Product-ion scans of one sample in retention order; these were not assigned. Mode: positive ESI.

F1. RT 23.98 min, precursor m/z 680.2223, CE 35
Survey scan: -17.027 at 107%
mass/charge  I(rel)
254.8337  0.18
281.0008  0.42
298.9406  0.56
307.1106  0.72
321.3589  0.15
322.4020  0.81
363.6510  0.08
364.7307  0.40
445.3019  0.14
454.7310  0.22
472.5062  1.00
489.1196  0.08
499.9636  0.17
530.4066  0.17
533.8503  0.12
540.3411  0.25
578.9444  0.30
581.9587  0.38
643.9512  0.16
662.5276  0.68

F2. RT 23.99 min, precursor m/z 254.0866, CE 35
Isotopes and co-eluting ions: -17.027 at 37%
mass/charge  I(rel)
194.1145  0.08
206.0390  0.11
208.1286  0.14
209.9695  0.24
217.9817  0.21
218.9304  0.84
235.9853  0.73
236.8496  1.00

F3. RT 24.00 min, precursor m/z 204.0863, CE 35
mass/charge  I(rel)
59.8994  0.83
84.0594  0.08
84.9657  0.16
95.9310  0.18
97.0312  0.05
113.9852  0.57
125.9444  0.37
127.0233  0.08
133.8739  0.05
137.9614  0.18
143.9152  0.29
144.9517  0.73
150.0327  0.06
156.0833  0.29
158.0038  0.25
162.0560  0.15
163.0046  0.58
168.0202  1.00
176.1066  0.05
180.8149  0.17
185.9616  0.75
186.9844  0.25

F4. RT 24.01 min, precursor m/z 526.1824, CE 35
mass/charge  I(rel)
167.0974  0.39
216.1140  0.33
337.8393  0.23
352.0436  0.36
360.0985  0.27
364.2508  0.18
367.7573  0.15
407.8395  0.75
411.0447  0.27
427.9957  0.46
463.6920  0.50
464.4509  0.41
479.1907  0.25
480.1953  0.28
482.4128  0.33
491.3395  0.31
507.1998  0.79
508.4380  1.00
509.2213  0.31

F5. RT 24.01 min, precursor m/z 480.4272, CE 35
mass/charge  I(rel)
230.1111  0.06
245.9807  0.04
282.0740  0.21
300.1158  1.00
305.3601  0.06
306.2869  0.05
318.1296  0.35
319.3525  0.12
331.9950  0.06
333.1212  0.11
341.1953  0.06
347.2549  0.11
348.2484  0.15
349.2737  0.10
351.2552  0.11
362.1369  0.07
382.0142  0.08
400.0164  0.16
406.4812  0.07
435.6998  0.06
444.1606  0.15
451.2620  0.08
462.0068  0.45
463.0464  0.05
464.1657  0.05

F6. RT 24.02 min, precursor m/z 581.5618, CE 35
mass/charge  I(rel)
232.2609  1.00
244.8138  0.22
256.9094  0.32
328.9805  0.21
341.0349  0.25
345.2352  0.18
358.9143  0.32
393.6626  0.75
408.9781  0.23
434.3898  0.30
446.8520  0.32
461.0450  0.96
463.0524  0.89
484.0200  0.77
537.0441  0.45
545.1423  0.79
564.9561  0.91
579.0038  0.49

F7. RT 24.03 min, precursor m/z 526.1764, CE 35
mass/charge  I(rel)
183.0647  0.18
246.9371  0.17
248.0059  0.25
329.0150  0.28
346.1071  1.00
350.8563  0.25
364.4203  0.17
370.0920  0.30
380.3041  0.28
383.8280  0.30
393.7711  0.32
408.2864  0.41
436.9597  0.66
454.1589  0.45
480.2819  0.30
508.1301  0.74
524.5670  0.25

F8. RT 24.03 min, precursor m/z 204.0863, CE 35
mass/charge  I(rel)
59.8921  0.66
82.9228  0.05
84.9878  0.17
95.9914  0.16
96.9945  0.04
113.9785  0.54
126.0266  0.51
127.0588  0.06
134.1563  0.07
138.0493  0.17
143.9555  0.29
145.0583  0.77
146.8960  0.04
149.8764  0.05
156.0631  0.24
158.0552  0.16
162.1136  0.13
162.9961  0.63
168.0266  1.00
176.0283  0.09
180.8594  0.17
186.0619  0.82
187.0025  0.25
191.8247  0.04

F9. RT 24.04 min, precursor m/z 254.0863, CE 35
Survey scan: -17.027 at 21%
mass/charge  I(rel)
175.9988  0.05
205.9912  0.09
208.0488  0.15
209.8985  0.16
218.1852  0.29
218.9950  0.97
226.2173  0.04
236.0467  0.76
236.8720  1.00

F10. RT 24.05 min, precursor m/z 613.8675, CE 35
mass/charge  I(rel)
355.1525  0.71
356.0319  0.06
484.0684  1.00
485.1276  0.17
595.3409  0.15

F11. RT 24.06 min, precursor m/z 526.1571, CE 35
mass/charge  I(rel)
182.9996  0.20
218.9769  0.28
296.0359  0.49
307.1595  0.28
308.0537  0.29
311.9780  0.19
332.2016  0.10
335.9576  0.11
341.0232  0.13
361.3145  0.68
376.0356  0.35
407.8489  0.46
460.0358  0.20
464.7932  0.24
479.8321  0.66
480.8757  0.19
494.0385  0.20
507.3466  0.51
508.0870  1.00
509.2856  0.16

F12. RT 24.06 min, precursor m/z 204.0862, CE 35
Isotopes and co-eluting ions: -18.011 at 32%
mass/charge  I(rel)
59.9179  0.90
82.8985  0.05
83.8730  0.08
84.9571  0.20
96.0016  0.14
97.0760  0.05
113.9674  0.69
125.9337  0.51
126.9854  0.06
138.0790  0.20
143.9483  0.39
144.9730  0.49
147.0814  0.04
150.0526  0.06
156.0402  0.23
158.0547  0.16
159.9655  0.08
161.9294  0.21
162.9657  0.62
167.9775  0.90
175.8957  0.05
180.8982  0.06
186.0907  1.00
187.0109  0.29

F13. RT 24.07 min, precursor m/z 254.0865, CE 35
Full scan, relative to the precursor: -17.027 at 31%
mass/charge  I(rel)
176.2110  0.07
194.1996  0.08
197.0965  0.04
206.0393  0.16
208.1522  0.26
210.1582  0.22
218.2687  0.28
219.0113  1.00
226.0457  0.04

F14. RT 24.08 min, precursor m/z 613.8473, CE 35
mass/charge  I(rel)
355.1271  0.76
356.3750  0.06
466.1903  0.05
484.1146  1.00
485.2401  0.15
595.2159  0.15
596.2512  0.05

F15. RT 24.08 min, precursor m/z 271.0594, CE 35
mass/charge  I(rel)
97.0116  0.04
118.9745  0.10
120.9978  0.12
121.9479  0.06
145.0088  0.16
147.1630  0.06
149.1355  0.05
153.0300  1.00
154.0819  0.07
158.1780  0.06
165.0150  0.04
169.1321  0.04
203.0891  0.68
211.0009  0.12
225.1206  0.34
229.0709  0.54
230.0390  0.12
235.2130  0.06
242.9941  0.16
243.9535  0.04
247.7171  0.09
252.1214  0.25
253.0458  0.88
253.9546  0.06
254.8157  0.04

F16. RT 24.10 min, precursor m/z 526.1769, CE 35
mass/charge  I(rel)
154.1271  0.14
164.7990  0.08
182.1219  0.30
288.1378  0.19
305.1220  0.10
319.2493  0.19
328.2787  0.55
336.1655  0.15
342.2131  0.13
345.2420  0.08
346.3615  0.09
374.3447  0.15
378.2037  0.22
392.0441  0.23
393.9763  0.29
397.2413  0.11
402.2623  0.13
406.3743  0.23
407.2610  0.59
408.0391  0.33
411.4686  0.45
463.4244  0.22
466.9697  0.15
507.9094  1.00

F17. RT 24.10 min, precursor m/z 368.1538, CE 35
mass/charge  I(rel)
132.1049  1.00
206.0350  0.14
236.9165  0.11
239.0406  0.08
327.2390  0.15
332.1115  0.05
348.2993  0.05
350.0941  0.42

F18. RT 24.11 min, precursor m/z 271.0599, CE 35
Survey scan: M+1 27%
mass/charge  I(rel)
118.9761  0.08
120.9867  0.05
138.1762  0.07
145.0209  0.15
147.1109  0.10
152.9918  1.00
153.9111  0.08
154.9680  0.05
156.9865  0.06
158.0038  0.07
163.0814  0.11
169.1789  0.04
178.2203  0.04
197.9674  0.04
200.1724  0.05
203.0801  0.52
210.8706  0.06
225.1555  0.24
226.9633  0.12
229.0371  0.32
230.0341  0.16
234.1340  0.11
239.0931  0.06
243.0267  0.18
253.2042  0.42
254.0094  0.12

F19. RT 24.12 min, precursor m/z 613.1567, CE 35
mass/charge  I(rel)
355.0163  0.73
409.1923  0.06
466.2091  0.06
484.0981  1.00
595.2305  0.22

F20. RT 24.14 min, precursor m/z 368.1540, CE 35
mass/charge  I(rel)
132.0626  1.00
205.9808  0.14
220.9777  0.06
236.9434  0.04
260.2188  0.10
309.0345  0.11
327.3609  0.05
350.0484  0.33

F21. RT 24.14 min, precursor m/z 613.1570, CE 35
mass/charge  I(rel)
355.1812  0.68
409.2151  0.04
466.0165  0.05
484.2075  1.00
538.2386  0.04
595.2143  0.19

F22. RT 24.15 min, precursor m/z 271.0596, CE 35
mass/charge  I(rel)
90.9809  0.07
108.9608  0.06
119.0716  0.06
121.0429  0.07
126.9312  0.05
145.0291  0.21
147.0864  0.08
152.9336  1.00
153.9086  0.13
169.1100  0.07
186.9692  0.08
193.0615  0.06
197.0817  0.08
201.0411  0.08
203.0840  0.65
211.1353  0.12
215.1523  0.10
216.2400  0.08
225.1321  0.26
227.0700  0.11
229.0453  0.35
230.0625  0.22
234.0926  0.13
235.0142  0.06
243.0369  0.21
252.2886  0.28
253.0391  0.75
253.9827  0.12

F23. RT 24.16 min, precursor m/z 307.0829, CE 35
mass/charge  I(rel)
129.9304  1.00
164.0468  0.07
176.1148  0.14
243.1876  0.06
261.1400  0.04
289.1218  0.09
299.2387  0.05

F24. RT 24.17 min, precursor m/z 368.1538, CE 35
mass/charge  I(rel)
131.9491  1.00
187.9228  0.05
206.0844  0.31
332.1552  0.07
349.9702  0.19
350.8405  0.19

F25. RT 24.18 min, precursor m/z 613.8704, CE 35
mass/charge  I(rel)
355.1297  0.56
356.1633  0.10
409.1353  0.05
484.1289  1.00
485.1959  0.15
595.1509  0.19
596.2066  0.11

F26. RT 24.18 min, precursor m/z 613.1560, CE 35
mass/charge  I(rel)
355.0450  0.75
484.1857  1.00
595.1635  0.27

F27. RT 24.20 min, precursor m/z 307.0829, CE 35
mass/charge  I(rel)
129.9114  1.00
164.0223  0.11
176.0113  0.23
243.2386  0.04
261.0266  0.10
289.1150  0.14
299.1973  0.11

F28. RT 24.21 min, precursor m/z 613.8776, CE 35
mass/charge  I(rel)
355.0759  0.67
356.2937  0.10
484.1064  1.00
485.1765  0.13
595.2635  0.20
596.2932  0.06

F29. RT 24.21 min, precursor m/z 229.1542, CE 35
mass/charge  I(rel)
69.9202  0.15
113.8960  0.04
123.9779  0.08
142.0467  1.00
169.9248  0.09
211.0104  0.15

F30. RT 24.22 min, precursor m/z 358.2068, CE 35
mass/charge  I(rel)
151.0350  1.00
177.9818  0.07
196.1205  0.14
312.8679  0.23
340.2391  0.12

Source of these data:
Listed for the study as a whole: Petroselinum crispum, blank sample
Mass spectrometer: LTQ-FT (Thermo Fisher Scientific)
Sample: treatment: greenhouse grown; organism: Petroselinum crispum; tissue: shoot; cultivar: Paramount
Dataset: LC-MS analysis of parsley
Repository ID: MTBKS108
